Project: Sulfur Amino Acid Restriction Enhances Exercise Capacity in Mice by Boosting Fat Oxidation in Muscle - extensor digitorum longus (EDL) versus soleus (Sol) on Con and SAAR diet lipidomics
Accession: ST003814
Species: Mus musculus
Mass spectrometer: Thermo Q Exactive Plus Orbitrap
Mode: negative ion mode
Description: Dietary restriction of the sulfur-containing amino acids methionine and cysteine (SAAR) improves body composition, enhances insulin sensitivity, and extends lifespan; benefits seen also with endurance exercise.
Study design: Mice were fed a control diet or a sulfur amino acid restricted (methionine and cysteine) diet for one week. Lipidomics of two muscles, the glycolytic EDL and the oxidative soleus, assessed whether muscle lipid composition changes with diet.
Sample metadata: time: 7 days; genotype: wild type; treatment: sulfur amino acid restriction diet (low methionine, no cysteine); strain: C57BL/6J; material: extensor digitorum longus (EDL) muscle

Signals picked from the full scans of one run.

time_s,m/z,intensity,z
734,987.620,1.9e5,1
734,793.503,1.9e5,-
734,393.299,1.8e5,-
734,750.306,1.8e5,-
734,858.530,1.5e5,-
734,859.534,1.4e5,-
734,798.531,1.4e5,-
734,596.569,1.4e5,-
734,484.343,1.2e5,-
734,818.519,1.1e5,-
734,219.845,1.1e5,-
734,421.331,8.7e4,-
736,337.236,1.6e5,-
736,796.595,1.3e5,1
736,769.504,9.3e4,-
736,325.166,9.0e4,-
736,351.327,8.0e4,-
737,790.504,7.9e5,1
737,415.285,8.2e4,-
739,372.317,6.0e5,-
739,804.519,5.6e5,1
739,732.295,5.6e5,1
739,413.217,2.4e5,1
739,951.525,2.3e5,1
739,505.463,1.9e5,1
739,257.819,1.9e5,-
739,263.950,1.9e5,-
739,349.268,1.7e5,-
739,375.290,1.7e5,-
739,600.485,1.6e5,-
739,496.312,1.2e5,-
739,904.571,1.2e5,1
739,469.294,1.1e5,-
739,201.802,1.0e5,-
739,419.296,1.0e5,-
739,429.241,9.9e4,-
739,967.758,9.6e4,1
739,515.214,9.4e4,-
739,281.177,9.1e4,-
740,816.565,3.9e5,1
740,578.524,2.0e5,-
740,255.822,1.8e5,-
740,427.246,1.7e5,-
740,454.265,1.5e5,1
740,369.211,1.5e5,-
740,359.296,1.2e5,-
740,387.309,1.1e5,-
740,271.119,1.0e5,-
740,374.294,1.0e5,-
740,868.533,8.8e4,-
742,570.474,3.8e5,1
742,543.455,2.9e5,1
742,640.516,1.8e5,1
742,479.447,1.5e5,1
742,701.584,1.4e5,1
742,446.328,1.1e5,-
742,639.262,1.1e5,-
743,810.529,2.7e5,1
743,773.535,1.9e5,-
744,759.568,7.4e5,1
744,832.514,4.7e5,1
744,484.306,3.9e5,1
744,577.521,3.9e5,-
744,383.317,3.3e5,1
744,589.482,8.6e4,-
744,778.503,8.4e4,-
744,503.432,8.3e4,-
746,446.364,5.6e5,1
746,896.568,3.2e5,1
746,422.320,2.4e5,1
746,774.533,1.6e5,1
746,772.521,1.4e5,-
746,523.510,1.2e5,-
746,464.294,1.1e5,-
747,882.529,4.8e5,-
747,605.377,2.0e5,1
747,795.519,1.6e5,1
747,778.595,1.2e5,-
747,670.615,9.7e4,-
749,816.519,4.9e5,1
749,417.301,2.8e5,1
749,930.586,2.1e5,-
749,283.416,1.5e5,-
750,830.534,3.2e5,1
750,655.422,2.6e5,1
750,771.519,2.4e5,-
750,806.534,2.4e5,1
750,709.433,1.6e5,1
750,961.606,8.2e4,-
751,747.567,5.2e5,1
751,835.535,4.8e5,-
751,844.533,4.1e5,1
751,738.486,2.5e5,1
751,997.582,1.8e5,1
751,940.548,1.3e5,1
751,575.235,1.2e5,1
751,430.332,1.1e5,-
751,688.493,9.8e4,-
753,635.563,1.6e5,1
753,931.592,1.3e5,1
753,926.535,9.6e4,-
753,397.312,9.2e4,-
754,721.504,6.0e5,1
754,365.343,3.8e5,1
754,551.504,2.4e5,1
754,806.608,1.1e5,-
754,549.379,8.8e4,-
756,434.309,5.8e5,1
756,846.530,5.5e5,1
756,721.647,3.1e5,1
756,724.622,2.7e5,1
756,411.348,2.7e5,1
756,364.322,1.1e5,-
756,414.302,1.1e5,-
756,459.188,1.0e5,-
756,794.499,1.0e5,-
756,312.291,7.9e4,-
757,379.283,3.5e5,1
757,697.603,1.9e5,-
757,375.291,1.4e5,-
757,737.286,9.6e4,-
758,521.494,5.3e5,1
758,975.621,4.6e5,1
758,734.311,4.6e5,1
758,978.594,3.8e5,1
758,750.306,1.9e5,1
758,821.607,1.5e5,1
758,658.278,9.9e4,-
758,675.269,9.7e4,-
758,648.250,9.6e4,-
760,397.332,6.8e5,1
760,665.573,1.8e5,1
760,710.266,9.2e4,-
760,251.165,9.0e4,-
760,670.563,8.9e4,-
760,335.296,8.5e4,-
761,774.507,4.6e5,1
761,842.581,2.1e5,-
761,433.311,9.3e4,-
761,437.327,8.3e4,-
763,750.530,6.7e5,1
763,504.349,5.0e5,1
763,829.521,2.4e5,-
763,607.567,2.1e5,1
763,782.477,1.2e5,1
763,805.477,8.0e4,-
764,549.416,3.5e5,1
764,418.297,1.3e5,-
764,968.223,1.2e5,1
764,727.602,9.8e4,1
764,612.413,8.2e4,-
765,223.028,4.4e5,-
765,313.079,1.9e5,-
765,991.552,1.9e5,1
765,239.060,1.6e5,-
767,353.343,6.2e5,-
767,732.590,2.0e5,1
767,850.538,1.9e5,1
767,425.400,1.3e5,-
767,297.047,1.2e5,-
767,377.086,1.1e5,-
767,595.495,8.6e4,-
768,870.548,4.4e5,-
768,637.578,2.2e5,-
768,644.243,2.1e5,1
768,254.249,1.7e5,-
768,425.364,1.6e5,1
768,519.348,1.5e5,-
768,705.571,1.4e5,1
768,660.461,1.3e5,-
768,997.765,1.3e5,1
768,801.551,1.2e5,-
768,896.504,9.4e4,-
768,509.457,9.4e4,-
770,804.518,5.0e5,1
770,967.553,3.4e5,-
770,764.500,2.3e5,1
770,732.295,2.1e5,1
770,323.296,2.0e5,-
770,471.442,1.9e5,-
770,862.595,1.1e5,-
770,283.192,9.3e4,-
770,435.327,9.2e4,-
770,341.197,8.3e4,-
771,812.502,6.9e5,1
771,758.477,3.7e5,1
771,379.358,3.0e5,1
771,837.320,1.7e5,1
771,966.763,1.5e5,1
771,791.637,1.3e5,-
771,523.473,1.1e5,-
771,317.161,8.6e4,-
771,763.271,8.6e4,-
772,894.503,1.5e5,1
772,714.507,1.3e5,1
772,375.327,9.2e4,-
774,894.547,2.4e5,1
774,968.559,2.4e5,1
774,565.520,1.7e5,1
774,719.618,1.6e5,-
774,831.558,1.4e5,-
774,257.240,1.1e5,-
774,634.296,1.1e5,-
774,486.359,1.1e5,-
774,503.063,1.1e5,-
774,819.649,9.4e4,-
774,227.165,8.9e4,-
774,924.551,8.5e4,1
775,871.551,2.3e5,1
775,501.066,1.0e5,3
777,778.595,2.3e5,-
777,790.631,2.2e5,-
777,664.293,1.5e5,-
777,648.249,1.2e5,-
777,753.451,1.2e5,-
777,606.555,9.6e4,-
777,339.291,8.4e4,-
777,467.410,8.0e4,-
778,856.511,5.5e5,1
778,627.500,4.8e5,1
778,550.334,3.3e5,1
778,411.348,2.5e5,1
778,652.287,2.1e5,1
778,658.277,1.9e5,-
778,938.513,1.0e5,1
778,686.569,9.3e4,-
778,835.300,8.2e4,-
778,675.269,8.1e4,-
779,874.559,2.6e5,1
779,779.295,2.2e5,-
779,651.594,1.5e5,-
779,857.595,1.2e5,-
781,773.534,7.6e5,1
781,745.609,5.4e5,-
781,810.529,5.0e5,1
781,687.543,3.6e5,1
781,537.380,2.6e5,-
781,737.539,2.6e5,1
781,737.285,1.2e5,-
781,747.568,1.2e5,-
781,328.286,1.2e5,-
781,381.337,1.0e5,-
781,223.134,9.5e4,-
781,762.252,8.1e4,-
782,430.332,6.4e5,1
782,535.509,3.7e5,1
782,751.577,3.0e5,-
782,605.551,1.9e5,-
782,623.562,1.9e5,-
782,844.550,1.6e5,-
782,830.534,1.1e5,-
782,766.615,1.0e5,-
782,633.583,1.0e5,-
782,720.295,9.7e4,-
782,526.252,8.7e4,-
782,254.221,8.3e4,-
784,607.567,2.3e5,1
784,437.400,1.9e5,-
784,776.621,1.5e5,-
784,255.197,1.3e5,-
784,920.519,1.2e5,-
784,955.846,1.1e5,-
784,725.427,1.0e5,-
784,239.129,9.4e4,-
784,579.500,9.1e4,-
784,647.599,8.1e4,-
785,510.395,3.9e5,1
785,521.384,3.3e5,-
785,686.478,2.9e5,-
785,821.535,2.8e5,-
785,861.751,2.4e5,-
785,424.062,2.2e5,-
785,788.661,1.7e5,-
785,282.280,1.2e5,-
785,753.577,1.0e5,-
785,593.515,8.8e4,-
785,250.145,8.6e4,-
785,864.358,8.0e4,-
786,777.632,5.5e5,1
786,461.364,3.3e5,1
786,803.654,2.8e5,1
786,932.600,2.5e5,1
786,551.540,2.2e5,1
786,732.295,2.2e5,-
786,739.407,1.9e5,-
786,685.396,1.9e5,1
786,947.911,1.6e5,-
786,861.730,1.5e5,-
786,621.583,1.5e5,-
786,638.582,1.3e5,-
786,864.374,1.1e5,-
786,929.793,1.0e5,-
786,760.293,8.8e4,-
788,808.492,7.1e5,1
788,920.561,3.2e5,1
788,795.591,2.6e5,-
788,588.478,2.3e5,1
788,354.346,2.0e5,-
788,487.262,2.0e5,-
788,663.593,1.8e5,-
788,663.637,1.8e5,-
788,794.534,1.8e5,-
788,426.059,1.5e5,-
788,653.572,1.4e5,-
788,600.331,1.4e5,-
788,918.586,1.2e5,-
788,595.567,1.2e5,-
788,369.337,1.1e5,-
788,961.802,9.4e4,-
788,767.650,9.3e4,-
789,655.421,7.4e5,1
789,519.478,3.8e5,1
789,710.478,1.6e5,-
789,284.260,1.6e5,-
789,612.272,1.5e5,-
789,277.144,9.6e4,-
790,924.573,5.4e5,1
790,639.443,4.8e5,1
790,787.621,2.8e5,-
790,788.624,2.6e5,-
790,797.539,2.0e5,-
790,991.938,2.0e5,1
790,645.581,1.3e5,-
790,567.536,1.3e5,-
790,617.552,1.2e5,-
790,313.238,1.1e5,-
790,396.273,9.4e4,-
790,491.377,9.1e4,-
792,750.305,5.6e5,1
792,825.631,5.2e5,1
792,967.880,4.0e5,1
792,841.601,2.1e5,1
792,745.953,1.9e5,1
792,798.541,1.8e5,-
792,718.968,1.8e5,1
792,407.283,1.7e5,-
792,744.299,1.6e5,-
792,928.551,1.5e5,-
792,780.595,1.4e5,-
792,687.482,1.4e5,-
792,866.495,1.3e5,-
792,540.276,1.2e5,-
792,813.635,1.1e5,-
792,229.144,1.1e5,-
793,683.606,7.1e5,1
793,742.982,4.4e5,1
793,790.516,3.9e5,1
793,549.416,3.4e5,1
793,773.641,3.3e5,1
793,857.558,2.9e5,1
793,807.631,2.5e5,1
793,763.868,2.4e5,-
793,654.303,2.1e5,-
793,745.269,1.7e5,-
793,865.670,1.6e5,-
793,772.491,1.5e5,-
793,818.610,1.3e5,1
793,977.795,1.3e5,-
793,821.645,1.1e5,-
793,817.533,1.0e5,-
793,475.302,8.7e4,-
795,740.500,5.6e5,1
795,690.508,4.9e5,1
795,939.849,3.6e5,1
795,367.322,3.1e5,-
795,750.529,3.0e5,1
795,949.765,2.9e5,1
795,981.768,2.9e5,1
795,771.627,2.3e5,1
795,801.638,2.0e5,1
795,800.545,2.0e5,1
795,822.503,1.3e5,-
795,489.302,1.3e5,-
795,816.654,1.1e5,1
795,317.160,8.8e4,-
796,896.562,4.7e5,1
796,479.374,4.6e5,1
796,996.788,2.6e5,-
796,467.303,1.6e5,-
796,693.604,1.3e5,-
797,493.263,4.2e5,1
797,824.546,2.3e5,1
797,799.610,2.0e5,-
797,579.336,1.5e5,-
797,765.237,1.2e5,-
797,747.275,1.0e5,-
797,849.678,9.8e4,-
797,899.566,9.0e4,-
797,525.452,8.9e4,-
797,512.375,8.2e4,-
799,519.348,4.8e5,1
799,547.509,2.9e5,-
799,968.579,2.5e5,1
799,813.814,9.7e4,-
799,740.525,9.1e4,-
800,842.496,4.8e5,1
800,611.412,2.6e5,1
800,932.564,2.4e5,1
800,670.574,2.2e5,-
800,609.438,1.6e5,-
